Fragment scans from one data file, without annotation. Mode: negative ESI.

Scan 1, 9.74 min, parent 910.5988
<peaks>
78.9588 → 31,
96.9695 → 100
</peaks>

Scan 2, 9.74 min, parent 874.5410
<peaks>
64.9446 → 24,
75.0655 → 20,
329.2487 → 100,
720.8499 → 27,
755.9572 → 34,
776.5647 → 37,
852.9999 → 30
</peaks>

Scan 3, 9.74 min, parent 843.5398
<peaks>
78.9587 → 10,
152.9957 → 16,
281.2484 → 100,
282.2519 → 75,
283.2642 → 31,
284.2681 → 25,
337.3119 → 10,
365.3421 → 8,
745.5620 → 35,
756.5677 → 10
</peaks>

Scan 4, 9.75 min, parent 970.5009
<peaks>
78.9589 → 8,
96.9696 → 22,
198.9191 → 5,
305.2487 → 40,
333.2796 → 100,
365.1918 → 5,
436.2825 → 5,
752.5623 → 49,
784.0305 → 5,
872.5248 → 27
</peaks>

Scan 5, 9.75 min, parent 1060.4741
<peaks>
78.9586 → 10,
96.9695 → 22,
198.9175 → 22,
216.9285 → 54,
281.2489 → 100,
283.2650 → 24,
360.0243 → 7,
416.1803 → 7,
744.5592 → 63,
864.5162 → 61
</peaks>

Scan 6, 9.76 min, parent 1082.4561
<peaks>
78.9587 → 26,
198.9178 → 28,
216.9278 → 12,
281.2482 → 100,
283.2641 → 32,
300.8684 → 20,
318.8766 → 14,
744.5553 → 36,
864.5165 → 24,
966.4725 → 28
</peaks>

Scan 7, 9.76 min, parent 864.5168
<peaks>
96.9693 → 8,
281.2484 → 100,
283.2642 → 33,
744.5574 → 18
</peaks>

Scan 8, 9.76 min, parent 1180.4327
<peaks>
96.9697 → 19,
198.9184 → 23,
216.9280 → 51,
281.2480 → 100,
300.8654 → 79,
318.8762 → 58,
336.8880 → 54,
744.5562 → 67,
966.4683 → 62,
993.4473 → 17
</peaks>

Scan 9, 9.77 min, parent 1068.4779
<peaks>
78.9587 → 10,
96.9692 → 36,
103.0650 → 11,
198.9174 → 17,
216.9283 → 54,
333.2809 → 100,
752.5599 → 39,
840.4796 → 10,
872.5217 → 48,
900.6714 → 11
</peaks>

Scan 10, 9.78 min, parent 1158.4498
<peaks>
198.9171 → 21,
216.9283 → 93,
269.7063 → 15,
281.2481 → 66,
314.9052 → 21,
416.8185 → 14,
468.7314 → 17,
744.5450 → 24,
864.5240 → 100,
1051.8684 → 15
</peaks>

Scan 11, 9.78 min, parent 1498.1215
<peaks>
211.9803 → 6,
281.2482 → 76,
283.2636 → 29,
305.2475 → 7,
333.2805 → 100,
418.2738 → 7,
555.0084 → 7,
744.5552 → 34,
752.5583 → 47
</peaks>

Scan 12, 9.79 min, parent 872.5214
<peaks>
305.2476 → 6,
333.2797 → 100,
379.8559 → 4,
436.2796 → 5,
469.7304 → 5,
650.7695 → 5,
651.9515 → 5,
752.5624 → 19
</peaks>

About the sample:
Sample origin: Homo sapiens
Acquired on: Thermo Q Exactive Orbitrap
Study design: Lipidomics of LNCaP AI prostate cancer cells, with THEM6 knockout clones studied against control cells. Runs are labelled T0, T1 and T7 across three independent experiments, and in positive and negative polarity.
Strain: LNCaP AI
Material: LNCaP AI cells
Extract: butanol-methanol (1:1)
Method: negative polarity, reversed-phase C18
This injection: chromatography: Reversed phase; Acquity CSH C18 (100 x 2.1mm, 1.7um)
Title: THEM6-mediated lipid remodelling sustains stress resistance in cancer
